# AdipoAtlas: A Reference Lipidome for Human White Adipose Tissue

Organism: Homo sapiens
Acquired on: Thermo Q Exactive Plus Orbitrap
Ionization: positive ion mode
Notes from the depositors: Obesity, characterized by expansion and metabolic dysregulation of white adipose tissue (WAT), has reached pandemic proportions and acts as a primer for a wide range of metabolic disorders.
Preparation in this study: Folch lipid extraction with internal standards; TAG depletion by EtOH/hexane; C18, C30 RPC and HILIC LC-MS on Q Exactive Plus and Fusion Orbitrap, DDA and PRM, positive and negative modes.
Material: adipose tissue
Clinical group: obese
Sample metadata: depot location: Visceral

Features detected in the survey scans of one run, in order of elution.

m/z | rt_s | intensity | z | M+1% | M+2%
526.359 | 94 | 6.3e5 | - | - | -
284.099 | 94 | 6.1e5 | - | - | -
742.538 | 94 | 5.6e5 | 1 | 50 | -
211.133 | 96 | 5.2e5 | - | - | -
161.082 | 96 | 2.1e6 | - | - | -
175.098 | 96 | 1.5e6 | - | - | -
179.093 | 96 | 1.4e6 | - | - | -
177.114 | 96 | 1.2e6 | - | - | -
167.093 | 96 | 1.1e6 | - | - | -
202.109 | 96 | 9.7e5 | - | - | -
152.082 | 96 | 9.0e5 | - | - | -
200.093 | 96 | 6.5e5 | - | - | -
188.093 | 96 | 6.5e5 | - | - | -
189.114 | 96 | 5.7e5 | - | - | -
173.082 | 96 | 5.3e5 | - | - | -
268.264 | 97 | 3.3e6 | 1 | 16 | -
521.257 | 97 | 2.7e6 | 1 | 29 | -
453.210 | 97 | 2.7e6 | - | - | -
350.196 | 97 | 2.3e6 | 1 | 17 | -
565.284 | 97 | 1.5e6 | 1 | 24 | -
352.232 | 97 | 8.1e5 | - | - | -
251.150 | 97 | 7.5e5 | - | - | -
330.250 | 97 | 7.4e5 | 1 | 16 | -
537.231 | 97 | 6.7e5 | - | - | -
460.312 | 97 | 6.5e5 | - | - | -
548.372 | 97 | 5.7e5 | 2 | 51 | -
415.254 | 97 | 5.3e5 | - | - | -
505.390 | 97 | 5.1e5 | - | - | -
287.278 | 98 | 1.9e6 | - | - | -
270.218 | 98 | 1.3e6 | - | - | -
434.286 | 98 | 6.8e5 | - | - | -
904.591 | 98 | 6.1e5 | 1 | 46 | -
744.511 | 98 | 5.4e5 | 2 | 78 | -
453.210 | 99 | 2.1e6 | - | - | -
152.057 | 99 | 1.9e6 | - | - | -
199.039 | 99 | 1.6e6 | - | - | -
463.343 | 99 | 1.0e6 | 2 | 51 | -
278.186 | 99 | 5.6e5 | 2 | 26 | -
167.093 | 101 | 5.9e5 | - | - | -
296.171 | 102 | 3.3e6 | 1 | 11 | -
176.023 | 103 | 6.8e5 | - | - | -
453.210 | 104 | 1.8e6 | - | - | -
301.126 | 104 | 7.1e5 | - | - | -
175.985 | 106 | 2.8e6 | 1 | 5 | -
157.086 | 106 | 1.4e6 | 1 | 9 | -
169.086 | 106 | 8.8e5 | - | - | -
201.072 | 106 | 6.9e5 | - | - | -
197.079 | 106 | 5.4e5 | - | - | -
199.999 | 107 | 3.3e6 | 1 | 4 | 22
340.197 | 107 | 2.3e6 | 1 | 16 | -
165.051 | 107 | 2.0e6 | 1 | 8 | 17
340.260 | 107 | 1.7e6 | - | - | -
202.994 | 107 | 1.6e6 | - | - | -
183.062 | 107 | 1.3e6 | 1 | 11 | 15
534.357 | 107 | 1.2e6 | 2 | 51 | -
492.346 | 107 | 1.2e6 | 2 | 57 | -
485.356 | 107 | 7.4e5 | 2 | 64 | -
766.524 | 107 | 7.1e5 | 2 | 66 | -
203.996 | 107 | 6.3e5 | - | - | -
235.013 | 107 | 6.1e5 | - | - | -
219.124 | 107 | 5.9e5 | - | - | -
527.403 | 107 | 5.1e5 | 2 | 93 | -
437.236 | 107 | 3.6e6 | 1 | 20 | -
497.236 | 107 | 2.4e6 | - | - | -
453.210 | 107 | 1.8e6 | - | - | -
581.257 | 107 | 1.6e6 | 1 | 25 | -
362.242 | 107 | 1.1e6 | - | - | -
521.257 | 107 | 9.4e5 | - | - | -
453.295 | 107 | 6.9e5 | - | - | -
222.055 | 107 | 6.4e5 | - | - | -
648.381 | 107 | 5.4e5 | - | - | -
186.996 | 107 | 5.1e5 | - | - | -
467.385 | 107 | 5.1e5 | 1 | 31 | -
431.313 | 108 | 2.7e6 | - | - | -
454.389 | 108 | 1.2e6 | 1 | 32 | -
201.072 | 108 | 6.8e5 | - | - | -
447.287 | 108 | 5.6e5 | - | - | -
217.050 | 108 | 4.9e5 | - | - | -
834.682 | 110 | 9.6e5 | 1 | 54 | 20
411.338 | 110 | 1.6e6 | - | - | -
432.317 | 110 | 6.3e5 | - | - | -
165.091 | 110 | 5.8e5 | - | - | -
158.013 | 111 | 3.7e6 | 1 | 5 | -
360.150 | 111 | 1.8e6 | 1 | 15 | -
407.316 | 111 | 8.7e5 | 1 | 28 | 25
788.537 | 111 | 5.5e5 | 2 | 94 | -
497.236 | 111 | 2.1e6 | - | - | -
565.284 | 111 | 2.1e6 | 1 | 23 | -
609.310 | 111 | 8.1e5 | - | - | -
478.312 | 111 | 6.4e5 | - | - | -
362.242 | 111 | 5.7e5 | - | - | -
581.258 | 111 | 5.5e5 | - | - | -
165.077 | 113 | 1.3e6 | - | - | -
200.093 | 113 | 5.5e5 | - | - | -
211.013 | 114 | 2.8e6 | - | - | -
235.119 | 114 | 2.3e6 | - | - | -
170.118 | 114 | 7.8e5 | - | - | -
565.284 | 116 | 1.7e6 | - | - | -
251.150 | 116 | 9.8e5 | 1 | 14 | -
556.370 | 116 | 9.2e5 | 2 | 51 | -
